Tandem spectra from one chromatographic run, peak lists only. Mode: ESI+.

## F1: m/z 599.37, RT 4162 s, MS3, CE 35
423.47 <100>
383.59 <28>
232.99 <25>
319.35 <22>
295.30 <21>
581.60 <19>
283.32 <19>
176.72 <15>
313.63 <14>
393.19 <14>
229.16 <8>
361.55 <6>
385.44 <6>

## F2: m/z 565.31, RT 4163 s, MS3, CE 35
341.36 <100>
313.19 <12>
507.34 <12>
547.21 <9>
478.48 <8>
454.26 <6>
185.65 <6>
492.17 <6>

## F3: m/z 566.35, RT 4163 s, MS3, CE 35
342.41 <100>
341.39 <17>
422.25 <7>
548.46 <7>
521.53 <4>

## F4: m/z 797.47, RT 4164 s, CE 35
599.42 <100>
423.48 <34>
441.41 <29>
581.41 <19>
617.19 <15>
405.35 <10>
739.96 <7>
598.79 <6>

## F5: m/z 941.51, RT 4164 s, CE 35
797.24 <100>
929.01 <99>
845.88 <35>
821.19 <26>
698.13 <24>
616.93 <24>
813.58 <22>
471.10 <19>
423.51 <18>
651.52 <17>
925.25 <9>
926.00 <8>

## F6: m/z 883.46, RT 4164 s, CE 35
711.46 <100>
836.55 <74>
646.13 <42>
865.91 <41>
683.08 <39>
866.79 <34>
865.25 <28>
746.89 <27>
592.88 <25>
705.42 <22>
732.71 <20>
857.71 <16>
423.66 <15>
598.92 <15>
433.20 <14>
581.29 <13>
828.63 <12>
862.27 <11>
441.67 <10>

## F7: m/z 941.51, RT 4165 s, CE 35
406.36 <100>
843.72 <78>
856.64 <61>
928.14 <59>
598.79 <54>
690.51 <38>

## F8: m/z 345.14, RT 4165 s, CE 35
326.29 <100>
327.30 <90>
183.05 <66>
335.65 <22>
309.23 <21>
299.01 <12>
304.05 <11>
297.43 <10>
317.27 <10>
147.09 <9>
308.17 <9>
328.32 <8>
213.36 <8>
219.00 <8>
314.65 <7>
336.66 <7>
271.36 <7>
262.98 <6>
226.95 <5>
220.87 <5>
237.24 <4>
313.35 <4>
312.13 <4>

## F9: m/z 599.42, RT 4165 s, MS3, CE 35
203.07 <100>
571.51 <51>
325.42 <38>

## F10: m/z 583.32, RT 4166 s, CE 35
565.27 <100>
341.34 <41>
297.15 <9>

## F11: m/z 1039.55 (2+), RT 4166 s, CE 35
1996.62 <100>
1987.39 <73>
1992.67 <55>
1976.36 <52>
1984.44 <47>
1859.79 <41>
1935.60 <41>
1953.55 <40>
1959.00 <39>
1994.10 <24>
1950.19 <22>
1920.35 <19>
1913.48 <18>
1970.17 <17>
1986.79 <16>
1943.68 <16>
1916.76 <15>
1960.96 <15>
1991.22 <15>
1897.74 <14>
1936.26 <14>
1990.20 <14>
1997.77 <13>
1974.01 <12>
1998.85 <12>
1895.36 <12>
1930.87 <11>
1962.03 <10>

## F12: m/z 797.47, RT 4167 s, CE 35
599.29 <100>
441.41 <84>
423.38 <46>
617.17 <13>
581.24 <12>
621.02 <9>
581.88 <8>
458.92 <7>
323.10 <7>
775.84 <7>

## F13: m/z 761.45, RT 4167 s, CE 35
473.35 <100>
696.51 <96>
697.60 <75>
580.35 <69>
223.39 <62>
449.46 <54>
370.47 <46>
660.78 <45>
546.91 <40>
327.21 <36>
558.18 <34>
688.59 <34>
644.61 <30>
596.10 <28>
742.52 <25>
385.21 <20>
715.39 <18>

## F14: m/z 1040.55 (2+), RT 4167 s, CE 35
1954.13 <100>
1943.27 <87>
1999.02 <52>
1780.40 <42>
1923.00 <38>
1947.66 <36>
1929.48 <23>
1893.68 <21>
1945.93 <14>
1920.69 <14>
1987.64 <14>
1952.06 <13>
1979.93 <13>
1962.38 <13>
1966.28 <12>
1977.90 <11>
1912.23 <11>
1979.02 <11>
1941.55 <11>
1958.50 <11>
1975.97 <10>
1969.05 <9>
1860.11 <8>
1897.98 <7>
1913.22 <7>
1985.60 <7>
1841.68 <7>
1990.23 <7>

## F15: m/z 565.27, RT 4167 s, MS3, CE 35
341.35 <100>
557.25 <6>

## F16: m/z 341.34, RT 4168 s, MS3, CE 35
266.93 <100>
109.14 <80>
247.56 <66>
239.00 <42>
285.21 <32>
265.27 <20>
111.18 <20>
122.31 <19>
165.02 <16>
323.03 <13>

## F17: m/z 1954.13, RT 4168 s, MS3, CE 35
1930.25 <100>
1950.63 <53>
1927.26 <39>
1923.77 <35>
1901.70 <30>
1899.08 <28>
1951.79 <27>
1946.75 <24>
1922.64 <15>
1849.79 <15>
1840.89 <14>
1925.66 <10>
1934.03 <10>
1755.90 <7>
1881.33 <6>
1919.44 <6>
1833.64 <5>
1937.32 <5>
1949.23 <5>
1854.29 <5>
1935.74 <5>
1669.14 <4>
1931.98 <4>
1879.39 <4>

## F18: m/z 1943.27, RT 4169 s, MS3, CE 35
1874.63 <100>
1933.48 <47>
1878.33 <46>
1938.20 <36>
1925.77 <27>
1919.53 <24>
1707.29 <23>
1887.06 <19>
1858.46 <17>
1876.95 <15>
1849.62 <14>
1838.82 <11>
1894.85 <9>
1923.92 <9>
1913.42 <9>
1892.51 <8>
1825.36 <6>
1871.19 <5>
1920.48 <5>
1940.35 <5>
1840.94 <5>
1914.13 <4>

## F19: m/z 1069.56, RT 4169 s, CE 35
809.62 <100>
753.86 <60>
416.43 <46>
805.99 <30>
843.15 <29>

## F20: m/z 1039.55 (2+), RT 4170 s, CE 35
1979.74 <100>
1999.07 <94>
1949.17 <90>
1957.24 <75>
1981.44 <54>
1991.01 <43>
1922.13 <31>
1962.87 <26>
1989.77 <23>
1994.98 <21>
1968.72 <17>
1997.90 <15>
1988.60 <14>
1901.50 <13>
1982.86 <11>
1810.45 <11>
1980.59 <10>
1943.63 <10>
1973.01 <9>
1937.62 <9>
1891.98 <8>
1898.78 <8>
1971.14 <8>
1978.89 <7>
1954.08 <7>
1950.41 <7>
1987.31 <7>
1886.92 <6>

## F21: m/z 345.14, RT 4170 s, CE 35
182.99 <100>
326.45 <40>
327.29 <28>
264.16 <9>
309.39 <8>
164.90 <7>
128.77 <6>
317.28 <6>
201.07 <5>
271.20 <5>
310.43 <4>

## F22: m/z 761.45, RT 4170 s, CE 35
417.12 <100>
724.26 <93>
589.07 <77>
725.24 <59>
729.50 <52>
742.76 <51>
572.03 <37>
743.67 <31>
564.62 <30>
517.26 <30>
615.11 <28>
485.09 <28>
712.33 <28>
562.19 <25>
723.04 <21>
599.29 <11>
578.95 <7>
275.96 <6>

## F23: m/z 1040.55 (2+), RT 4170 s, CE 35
1997.50 <100>
1955.71 <94>
1996.67 <64>
1989.61 <64>
1998.99 <60>
1960.90 <59>
1916.47 <59>
1984.33 <37>
1975.57 <35>
1906.44 <33>
1983.45 <28>
1972.99 <28>
1944.38 <28>
1959.89 <24>
1977.02 <23>
1922.00 <22>
1930.47 <21>
1950.12 <17>
1841.15 <17>
1954.04 <14>
1923.45 <14>
1889.24 <13>
1945.36 <12>
1813.77 <10>
1979.21 <10>
1172.89 <9>
1969.48 <8>
1880.33 <7>

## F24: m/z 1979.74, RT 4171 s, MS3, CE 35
1959.16 <100>
1978.08 <95>
1968.30 <49>
1950.00 <46>
1859.88 <20>
1961.23 <18>
1867.20 <15>
1911.89 <14>
1764.21 <14>
1967.12 <14>
1922.61 <13>
1920.88 <12>
1944.91 <12>
1976.62 <11>
1928.76 <9>
1931.56 <9>
1893.16 <8>
1955.45 <7>
1952.71 <7>
1904.63 <5>
1819.20 <5>
1966.06 <5>
1908.95 <4>
1899.90 <4>

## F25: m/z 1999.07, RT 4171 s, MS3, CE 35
1949.18 <100>
1988.15 <90>
1990.79 <79>
1952.23 <72>
1970.30 <69>
1866.31 <57>
1990.12 <44>
1991.86 <42>
1981.46 <39>
1998.85 <37>
1935.85 <32>
1961.06 <31>
1896.84 <29>
1980.16 <27>
1816.17 <21>
1930.84 <19>
1845.58 <19>
1953.87 <18>
1982.43 <18>
1852.47 <17>
1936.55 <15>
1899.49 <15>
1910.12 <13>
1937.63 <13>
1908.10 <12>
1948.32 <10>
1840.63 <10>
1959.26 <9>

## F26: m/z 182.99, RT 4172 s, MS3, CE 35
164.80 <100>
146.66 <59>
173.72 <26>

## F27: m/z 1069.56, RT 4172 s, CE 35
762.73 <100>
566.99 <83>
446.03 <43>

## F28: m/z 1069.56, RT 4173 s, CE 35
904.23 <100>
781.89 <20>

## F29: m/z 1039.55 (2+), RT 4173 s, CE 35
1986.37 <100>
1905.50 <79>
1924.64 <48>
1984.84 <32>
1979.31 <29>
1996.92 <27>
1982.56 <25>
1906.29 <24>
1953.65 <20>
1971.80 <18>
1991.72 <15>
1990.76 <12>
1964.26 <12>
1932.74 <11>
1999.29 <11>
1944.46 <11>
1994.53 <10>
1963.41 <9>
1970.62 <9>
1989.81 <8>
1929.48 <8>
1927.90 <7>
1890.14 <6>
1927.09 <6>
1981.39 <5>
1976.98 <5>
1973.49 <5>
1935.61 <5>

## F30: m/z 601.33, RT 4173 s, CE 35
560.40 <100>
565.34 <69>
569.19 <58>
557.67 <51>
583.77 <43>
414.64 <34>
424.38 <30>
369.24 <24>
425.85 <23>
536.46 <20>
455.13 <19>
504.38 <16>
407.40 <13>
419.22 <12>
319.36 <7>

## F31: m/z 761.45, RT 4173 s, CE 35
718.26 <100>
708.59 <87>
725.28 <79>
636.20 <71>
417.12 <39>
648.40 <29>
438.41 <28>
663.12 <20>
742.85 <18>
717.40 <17>
431.23 <15>
380.85 <14>
464.33 <14>
716.04 <10>
640.95 <10>
239.59 <8>

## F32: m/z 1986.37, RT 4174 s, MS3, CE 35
1919.96 <100>
1940.77 <72>
1938.34 <44>
1969.82 <37>
1883.74 <33>
1979.05 <27>
1983.59 <25>
1966.05 <18>
1970.66 <17>
1961.79 <14>
1980.16 <12>
1968.62 <12>
1926.64 <12>
1882.56 <12>
1936.74 <11>
1934.74 <10>
1897.43 <8>
1962.52 <7>
1932.67 <7>
1958.04 <6>
1838.81 <6>
1858.20 <6>
1916.34 <5>
1878.92 <5>
1944.77 <5>
1927.31 <5>
1816.34 <4>
1956.55 <4>

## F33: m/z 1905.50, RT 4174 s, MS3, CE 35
1892.85 <100>
1886.01 <73>
1871.13 <49>
1903.31 <36>
1895.38 <17>
1905.48 <12>
1887.38 <9>
1870.38 <9>
1783.89 <7>
1861.90 <6>
1889.53 <5>
1832.57 <5>
1858.83 <5>
636.42 <4>
1873.39 <4>
1788.13 <4>

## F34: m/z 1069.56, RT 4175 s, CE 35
1050.74 <100>
973.29 <23>
1011.04 <16>

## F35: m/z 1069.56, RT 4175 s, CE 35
887.77 <100>
868.05 <42>
1069.43 <33>
596.03 <19>

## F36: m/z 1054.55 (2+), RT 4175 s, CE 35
1994.92 <100>
1945.70 <32>
1964.67 <30>
1981.02 <22>
1937.64 <17>
1987.92 <13>
1865.83 <13>
1901.96 <12>
1989.87 <10>
1884.84 <10>
1894.26 <8>
1984.13 <7>
1939.42 <7>
1969.71 <6>
1986.37 <6>
1993.15 <6>
1985.51 <6>
1914.22 <4>
1858.85 <4>
1951.93 <4>

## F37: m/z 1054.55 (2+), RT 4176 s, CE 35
1999.25 <100>
1998.51 <76>
1971.31 <74>
1993.88 <58>
1987.24 <50>
1996.32 <38>
1992.48 <23>
1946.42 <21>
1944.37 <20>
1981.19 <20>
1969.44 <17>
1955.32 <17>
1986.26 <17>
1949.94 <14>
1974.80 <13>
1952.57 <12>
1977.74 <12>
1900.80 <11>
1942.33 <9>
1990.48 <9>
1988.19 <9>
1939.39 <8>
1976.48 <8>
1981.88 <8>
1830.75 <7>
1721.54 <7>
1869.72 <7>
1930.25 <7>

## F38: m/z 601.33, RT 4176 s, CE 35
565.25 <100>
582.44 <89>
421.47 <16>
583.24 <13>
486.91 <11>
439.85 <10>
469.40 <10>
452.53 <10>
399.41 <9>
541.58 <9>
410.40 <9>
406.01 <8>
586.75 <8>
510.22 <8>
471.80 <8>
407.59 <7>
402.52 <7>
433.17 <7>
500.93 <7>
397.19 <6>
542.26 <6>
347.42 <6>
451.42 <5>
442.19 <4>
344.61 <4>

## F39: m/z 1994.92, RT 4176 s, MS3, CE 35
1954.79 <100>
1957.17 <38>
1958.79 <24>
1951.50 <17>
1979.33 <17>
1986.32 <17>
1890.10 <16>
1974.71 <16>
1923.07 <15>
1906.69 <15>
1937.62 <10>
1956.46 <9>
1992.23 <9>
1977.97 <8>
1962.27 <6>
1994.68 <6>
1980.84 <5>
1982.03 <5>
1988.26 <4>
1811.23 <4>

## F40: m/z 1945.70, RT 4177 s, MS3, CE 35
1888.54 <100>
1927.55 <9>
1892.76 <9>
1922.28 <5>
1926.01 <4>

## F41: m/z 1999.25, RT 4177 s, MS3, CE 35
1955.89 <100>
1991.65 <55>
1964.86 <13>
1855.83 <12>
1967.64 <9>
1981.23 <8>
1948.31 <8>
1945.64 <7>
1987.59 <6>
1931.44 <6>
1980.01 <6>
1932.09 <5>
1966.79 <5>
1914.20 <4>

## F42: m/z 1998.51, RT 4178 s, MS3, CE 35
1913.04 <100>
1955.40 <82>
1984.18 <64>
1903.01 <57>
1959.84 <57>
1924.48 <50>
1949.18 <49>
1967.84 <41>
1929.06 <37>
1906.88 <36>
1982.18 <35>
1975.97 <35>
1859.30 <32>
1973.52 <31>
1954.66 <29>
1875.41 <28>
1958.74 <27>
1992.12 <25>
1944.88 <25>
1729.79 <25>
1966.92 <21>
1995.09 <21>
1932.28 <20>
1993.31 <20>
1988.48 <19>
1974.73 <18>
1728.50 <18>
1948.06 <17>

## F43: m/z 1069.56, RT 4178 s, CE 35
898.61 <100>

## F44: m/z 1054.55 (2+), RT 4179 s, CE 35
1959.73 <100>
1984.73 <90>
1964.80 <79>
1990.94 <67>
1982.02 <55>
1957.84 <48>
1961.08 <46>
1999.61 <32>
1978.39 <30>
1967.53 <29>
1938.70 <28>
1919.32 <22>
1947.51 <22>
1817.59 <21>
1811.66 <19>
1958.63 <18>
1941.12 <17>
1924.20 <17>
1841.02 <15>
1850.47 <14>
1903.29 <14>
1936.59 <14>
1902.40 <13>
1956.80 <13>
1939.87 <13>
1980.28 <13>
1948.76 <11>
1899.30 <11>

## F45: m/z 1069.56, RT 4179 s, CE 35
546.76 <100>
927.40 <98>
565.70 <44>
769.09 <18>
1017.85 <10>
1054.00 <9>

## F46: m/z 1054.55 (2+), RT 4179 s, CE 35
1980.27 <100>
1969.04 <76>
1990.97 <60>
1988.78 <55>
1962.13 <50>
1957.75 <33>
1931.89 <20>
1953.56 <16>
1918.37 <16>
1985.07 <11>
1933.85 <11>
1992.12 <9>
1940.44 <9>
1998.38 <9>
1947.84 <9>
1997.25 <7>
1945.60 <6>
1987.75 <5>
1972.23 <5>
1964.31 <5>
1875.72 <5>
1811.59 <5>
1866.93 <5>
1973.99 <5>
1967.33 <5>
1986.90 <4>
1995.57 <4>

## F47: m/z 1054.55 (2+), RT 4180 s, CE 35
1989.72 <100>
1990.93 <97>
1946.75 <89>
1962.85 <81>
1988.04 <69>
1914.20 <53>
1889.88 <45>
1917.10 <43>
1995.31 <40>
1923.05 <30>
1817.44 <29>
1997.37 <25>
1983.15 <24>
1886.53 <23>
1880.50 <23>
1963.60 <21>
1857.36 <21>
1970.45 <18>
1991.96 <16>
1888.55 <15>
1986.35 <14>
1951.52 <12>
1999.89 <11>
1897.17 <10>
1983.77 <9>
1835.79 <9>
1935.84 <9>
1968.16 <9>

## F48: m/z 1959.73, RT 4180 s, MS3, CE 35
1914.17 <100>
1889.20 <68>
1953.12 <67>
1949.71 <54>
1921.62 <51>
1836.79 <45>
1887.94 <40>
1915.14 <33>
1907.28 <30>
1929.31 <23>
1882.35 <21>
1878.38 <21>
1936.97 <20>
1801.50 <19>
1896.82 <18>
1898.14 <17>
1942.92 <15>
1834.44 <15>
1956.74 <15>
1908.12 <13>
1849.34 <12>
1776.38 <10>
1842.46 <10>
1905.82 <9>
1956.01 <6>
1831.94 <6>
1893.96 <6>
1954.25 <6>

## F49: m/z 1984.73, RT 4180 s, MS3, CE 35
1930.84 <100>
1985.10 <74>
1947.93 <72>
1961.53 <71>
1967.21 <70>
1982.88 <61>
1888.16 <45>
1965.35 <44>
1971.04 <43>
1976.33 <42>
1883.07 <41>
1955.40 <40>
1928.72 <37>
1931.97 <32>
1917.34 <31>
1939.24 <25>
1929.38 <24>
1914.40 <24>
1934.14 <23>
1981.97 <17>
1920.90 <16>
1950.07 <15>
1946.84 <14>
1875.31 <14>
1856.68 <11>
1937.24 <10>
1876.78 <10>
1977.39 <9>

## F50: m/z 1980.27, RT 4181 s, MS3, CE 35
1971.17 <100>
1976.42 <36>
1973.07 <36>
1974.52 <34>
1925.65 <32>
1932.76 <28>
1926.52 <26>
1919.71 <22>
1890.97 <17>
1913.65 <16>
1924.94 <16>
1962.51 <15>
1949.18 <14>
1955.51 <14>
1967.20 <11>
1942.34 <9>
1800.05 <8>
1948.00 <8>
1182.56 <7>
1966.41 <7>
1900.15 <6>
1782.52 <6>
1892.35 <6>
1951.35 <6>
1959.93 <6>
1945.22 <5>
1920.66 <5>
1977.35 <5>

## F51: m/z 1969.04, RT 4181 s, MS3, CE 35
1947.67 <100>
1966.51 <45>
1934.17 <29>
1958.90 <20>
1940.04 <17>
1926.88 <10>
1898.43 <7>
1925.80 <7>
1963.60 <7>
1887.12 <6>
1874.49 <6>
1964.98 <5>
1945.49 <5>
1919.59 <5>
1951.17 <4>
1909.35 <4>

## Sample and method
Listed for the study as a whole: food metagenome, blank sample
Mass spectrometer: LTQ-FT (Thermo Fisher Scientific)
Run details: organism: food metagenome; food: Pork hum
Dataset: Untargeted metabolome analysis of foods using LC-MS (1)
